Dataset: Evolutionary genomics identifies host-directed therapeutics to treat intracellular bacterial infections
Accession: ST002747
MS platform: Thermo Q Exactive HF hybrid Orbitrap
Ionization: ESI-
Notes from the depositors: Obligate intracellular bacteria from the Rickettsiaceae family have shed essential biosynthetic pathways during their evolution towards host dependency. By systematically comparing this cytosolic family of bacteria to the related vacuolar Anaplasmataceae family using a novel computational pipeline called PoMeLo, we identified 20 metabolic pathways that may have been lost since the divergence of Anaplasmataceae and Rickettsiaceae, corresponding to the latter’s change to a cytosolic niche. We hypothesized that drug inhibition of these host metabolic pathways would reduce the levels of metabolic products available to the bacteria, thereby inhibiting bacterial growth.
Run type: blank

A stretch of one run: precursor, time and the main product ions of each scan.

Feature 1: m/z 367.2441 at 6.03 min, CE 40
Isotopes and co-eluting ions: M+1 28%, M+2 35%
(301.8072,100), (301.7668,64), (202.9871,51), (72.0272,38)

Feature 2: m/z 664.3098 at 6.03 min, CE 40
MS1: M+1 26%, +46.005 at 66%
(664.3111,34), (434.2248,5), (339.3708,7), (339.3265,100), (301.7713,5)

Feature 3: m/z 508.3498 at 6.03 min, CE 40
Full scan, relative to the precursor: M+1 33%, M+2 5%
(307.8510,22), (301.7972,36), (185.2334,24), (61.9872,100)

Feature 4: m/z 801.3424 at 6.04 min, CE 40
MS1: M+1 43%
(694.5229,7), (321.2838,8), (301.7859,14), (160.8940,7), (61.9871,100)

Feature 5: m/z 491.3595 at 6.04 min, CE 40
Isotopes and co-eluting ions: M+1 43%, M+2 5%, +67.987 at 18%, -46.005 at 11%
(301.8003,100), (214.0329,20), (166.1088,21), (146.8312,20), (96.0592,25), (94.0055,23)

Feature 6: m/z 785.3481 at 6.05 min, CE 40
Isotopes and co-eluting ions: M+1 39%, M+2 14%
(408.1601,5), (341.8155,5), (301.8039,17), (61.9870,100)

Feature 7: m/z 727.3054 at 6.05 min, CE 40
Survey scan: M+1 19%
(664.3101,52), (339.3248,100), (336.2093,52), (301.7940,70), (294.1169,50), (66.0040,36)

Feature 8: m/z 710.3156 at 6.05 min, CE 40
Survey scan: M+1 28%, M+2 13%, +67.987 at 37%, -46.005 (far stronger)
(614.6103,25), (301.7981,53), (154.6241,27), (122.3351,29), (107.4507,24), (98.2422,24), (86.6362,24), (83.1260,23), (70.8527,26), (59.0127,100)

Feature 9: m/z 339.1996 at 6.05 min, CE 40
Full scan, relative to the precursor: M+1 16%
(339.1999,100), (306.2271,7), (301.7914,8), (183.0114,32), (137.0581,6), (135.0883,7)

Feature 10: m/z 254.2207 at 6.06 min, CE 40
(254.2211,100), (58.5419,7)

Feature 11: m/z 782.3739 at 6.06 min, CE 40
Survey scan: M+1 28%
(412.1907,17), (301.7942,23), (229.1839,16), (123.9549,15), (116.9507,16), (91.9156,16), (61.9870,26), (59.0125,100)

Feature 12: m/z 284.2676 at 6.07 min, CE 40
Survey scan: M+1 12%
(284.2678,100), (208.0111,5), (130.7521,5), (109.8973,4), (93.2834,6), (84.7424,6), (63.3257,5)

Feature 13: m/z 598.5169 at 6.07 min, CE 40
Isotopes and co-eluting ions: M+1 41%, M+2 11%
(301.7937,8), (170.1380,7), (85.4874,6), (78.4918,6), (77.6374,7), (61.9871,100)

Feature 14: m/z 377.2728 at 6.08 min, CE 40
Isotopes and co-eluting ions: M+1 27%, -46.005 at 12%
(336.3866,34), (301.7726,100), (248.2832,33), (104.8925,30), (85.0224,29), (73.0742,35)

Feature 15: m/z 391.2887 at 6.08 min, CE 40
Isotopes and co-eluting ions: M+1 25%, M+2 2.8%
(301.8002,4), (59.0125,100)

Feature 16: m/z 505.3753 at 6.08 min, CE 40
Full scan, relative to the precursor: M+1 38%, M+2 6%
(445.3519,8), (301.7870,9), (265.7118,7), (250.7810,6), (206.0741,6), (59.0125,100)

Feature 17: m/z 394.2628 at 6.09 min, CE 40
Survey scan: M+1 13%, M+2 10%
(301.7805,63), (239.2144,20), (208.8710,16), (202.9483,17), (61.9872,100)

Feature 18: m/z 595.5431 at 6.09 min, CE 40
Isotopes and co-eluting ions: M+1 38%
(535.5193,40), (354.8266,12), (301.7927,48), (297.2910,16), (192.9845,15), (141.0393,16), (139.9928,15), (107.1069,15), (59.0126,100)

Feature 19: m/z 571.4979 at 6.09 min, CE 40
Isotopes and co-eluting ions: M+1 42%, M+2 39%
(551.1935,55), (316.0329,58), (301.7853,100), (100.9372,50)

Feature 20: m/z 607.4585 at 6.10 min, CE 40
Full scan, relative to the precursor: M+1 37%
(381.1387,26), (301.7977,100), (103.4590,25), (55.6161,28), (50.8345,24)

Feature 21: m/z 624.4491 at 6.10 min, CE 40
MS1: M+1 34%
(325.1841,12), (301.7947,22), (300.1037,13), (121.1002,12), (109.9306,13), (88.0032,17), (61.9871,100)

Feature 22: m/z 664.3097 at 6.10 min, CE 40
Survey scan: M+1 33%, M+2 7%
(664.3094,53), (339.3265,100), (301.8038,3)

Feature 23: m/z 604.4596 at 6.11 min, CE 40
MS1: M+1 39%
(513.5533,85), (404.4163,100), (224.4786,89), (198.8431,80), (174.4034,81), (99.7450,94), (80.7257,85), (75.7119,84), (72.6066,93), (71.3193,84), (54.4816,85)

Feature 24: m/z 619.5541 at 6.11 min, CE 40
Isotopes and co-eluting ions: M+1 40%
(503.3878,16), (490.3842,15), (440.3690,14), (301.7885,35), (294.6848,19), (165.9838,17), (127.1166,16), (116.8535,17), (101.0203,15), (85.0705,14), (83.0240,100)

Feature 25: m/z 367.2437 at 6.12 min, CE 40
(305.4763,54), (301.7910,100), (135.4449,58), (104.8751,48)

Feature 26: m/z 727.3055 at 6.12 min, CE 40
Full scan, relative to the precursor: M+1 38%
(667.3503,30), (664.3129,57), (339.3286,78), (301.7857,100), (99.9931,30), (61.9872,65)

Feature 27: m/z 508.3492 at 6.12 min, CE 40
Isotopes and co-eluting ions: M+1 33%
(489.2885,24), (301.8079,43), (215.1403,22), (200.1442,18), (169.1658,20), (144.9759,22), (129.9465,19), (61.9870,100)

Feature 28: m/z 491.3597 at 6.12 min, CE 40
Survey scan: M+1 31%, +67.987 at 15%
(473.8685,100), (362.9832,81), (319.8498,78), (313.2716,80), (301.7854,96), (194.2195,90), (74.9900,81)

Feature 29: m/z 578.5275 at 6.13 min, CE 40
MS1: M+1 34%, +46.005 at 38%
(569.3544,90), (531.3783,95), (432.0832,88), (128.0053,100)

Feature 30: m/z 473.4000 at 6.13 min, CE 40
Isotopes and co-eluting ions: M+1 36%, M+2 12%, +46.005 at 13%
(473.3992,100), (301.7913,6), (154.9070,5), (136.1297,5), (66.9217,5), (61.9871,9)

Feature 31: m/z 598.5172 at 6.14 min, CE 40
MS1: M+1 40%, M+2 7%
(61.9870,100)

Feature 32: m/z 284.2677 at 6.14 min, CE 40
(284.2674,100), (170.8186,4), (68.3817,4), (64.4801,4)

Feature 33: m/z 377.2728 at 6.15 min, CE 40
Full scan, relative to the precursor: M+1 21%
(301.7843,100), (266.4449,22), (235.6673,22), (229.5499,23), (205.6378,25), (170.4775,25), (169.0295,27), (127.6637,21), (120.5599,29), (88.6771,22), (75.7019,19), (58.3342,20)

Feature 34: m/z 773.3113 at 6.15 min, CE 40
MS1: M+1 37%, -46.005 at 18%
(512.1971,6), (301.7919,9), (181.1161,7), (162.0328,5), (142.1034,6), (61.9870,100)

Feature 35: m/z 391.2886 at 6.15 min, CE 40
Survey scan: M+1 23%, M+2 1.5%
(59.0125,100)

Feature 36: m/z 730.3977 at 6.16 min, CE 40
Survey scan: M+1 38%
(301.7764,18), (211.8382,16), (168.8579,16), (112.9843,97), (68.9944,100)

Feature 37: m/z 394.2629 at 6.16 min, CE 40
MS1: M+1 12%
(301.8112,64), (301.7698,49), (61.9871,100), (59.0129,27)

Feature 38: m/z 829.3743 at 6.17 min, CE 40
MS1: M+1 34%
(633.3447,7), (345.3278,7), (345.2532,8), (301.7942,14), (61.9870,100)

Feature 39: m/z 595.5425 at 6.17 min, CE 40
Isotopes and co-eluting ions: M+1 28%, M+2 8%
(535.5162,28), (376.4026,6), (340.2746,5), (335.8831,5), (301.7882,19), (297.2930,14), (174.1347,5), (59.0125,100)

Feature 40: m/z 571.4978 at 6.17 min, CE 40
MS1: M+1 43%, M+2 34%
(489.1736,94), (331.0862,99), (159.0609,88), (123.9771,89), (118.0536,84), (89.9561,100)

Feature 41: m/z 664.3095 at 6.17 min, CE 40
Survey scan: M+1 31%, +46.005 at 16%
(664.3103,57), (349.7162,8), (339.3264,100), (301.7965,29), (229.8149,8), (222.1158,7), (62.0875,7)

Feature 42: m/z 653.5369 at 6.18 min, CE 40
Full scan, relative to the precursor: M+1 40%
(397.8690,25), (301.7896,64), (139.1307,24), (125.1230,21), (59.0125,100)

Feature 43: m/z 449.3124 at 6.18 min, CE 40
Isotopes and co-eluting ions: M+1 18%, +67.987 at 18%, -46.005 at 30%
(332.0986,95), (321.0858,94), (301.7907,100), (247.0544,76), (206.9728,69), (112.8731,73), (65.0605,64)

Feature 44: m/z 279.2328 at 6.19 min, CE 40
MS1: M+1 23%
(279.2326,100), (186.0453,5), (84.9716,4)

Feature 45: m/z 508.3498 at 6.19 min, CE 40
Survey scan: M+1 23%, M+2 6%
(301.7952,21), (149.0185,15), (145.0090,15), (76.9195,17), (61.9871,100)

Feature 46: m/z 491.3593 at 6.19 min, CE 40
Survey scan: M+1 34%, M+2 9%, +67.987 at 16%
(425.1706,55), (346.9450,52), (340.9169,66), (301.8028,100), (245.8092,46)

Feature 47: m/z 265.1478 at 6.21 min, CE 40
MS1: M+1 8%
(265.1471,78), (237.4460,6), (107.4494,6), (98.7743,6), (96.9590,100), (95.8410,6), (90.0582,6), (60.1597,6)

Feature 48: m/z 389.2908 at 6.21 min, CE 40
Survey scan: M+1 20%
(301.7850,62), (250.7798,26), (152.1685,25), (59.0125,100)

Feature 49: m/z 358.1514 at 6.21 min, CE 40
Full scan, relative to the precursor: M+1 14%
(272.7915,39), (209.9383,41), (184.0421,87), (118.9123,43), (59.0125,100)

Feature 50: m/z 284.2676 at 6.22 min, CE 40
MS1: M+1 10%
(284.2679,100), (190.8804,6), (124.0381,5), (51.9576,5)

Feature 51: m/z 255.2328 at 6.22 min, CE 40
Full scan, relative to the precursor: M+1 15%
(255.2327,100), (154.9457,1)

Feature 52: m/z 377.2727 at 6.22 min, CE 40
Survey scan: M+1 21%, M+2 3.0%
(332.5653,45), (301.7954,100), (288.3831,43), (213.7806,46), (148.2886,47), (77.1533,43)

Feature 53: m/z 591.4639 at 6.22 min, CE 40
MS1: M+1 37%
(582.9304,98), (416.2228,86), (408.7699,84), (301.7935,100), (243.8065,80), (128.1551,97)

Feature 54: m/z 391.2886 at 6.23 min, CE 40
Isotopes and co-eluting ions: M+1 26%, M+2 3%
(301.7829,4), (59.0125,100)

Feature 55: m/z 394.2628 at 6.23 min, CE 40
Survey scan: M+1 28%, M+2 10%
(301.7817,43), (238.2881,30), (205.9159,30), (181.9660,29), (178.9925,34), (129.8289,28), (61.9873,100)

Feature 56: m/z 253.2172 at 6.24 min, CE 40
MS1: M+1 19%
(253.2170,100), (57.9863,1)

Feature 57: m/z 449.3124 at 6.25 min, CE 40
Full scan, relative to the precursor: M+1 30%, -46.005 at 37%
(301.7988,100), (296.6971,86), (68.1577,80), (66.6369,75), (63.9619,78)

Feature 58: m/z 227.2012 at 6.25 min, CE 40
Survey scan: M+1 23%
(227.2013,100), (210.1292,8), (140.8190,7), (130.0767,8), (101.1295,7), (86.0200,9)

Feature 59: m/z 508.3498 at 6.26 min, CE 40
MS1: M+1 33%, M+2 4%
(310.3617,25), (301.8035,33), (162.7959,24), (135.9181,21), (61.9873,100)

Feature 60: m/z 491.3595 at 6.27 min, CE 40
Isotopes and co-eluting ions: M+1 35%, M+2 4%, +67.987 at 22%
(489.0357,43), (301.7899,100), (241.8778,39), (133.8386,40), (93.8641,38)
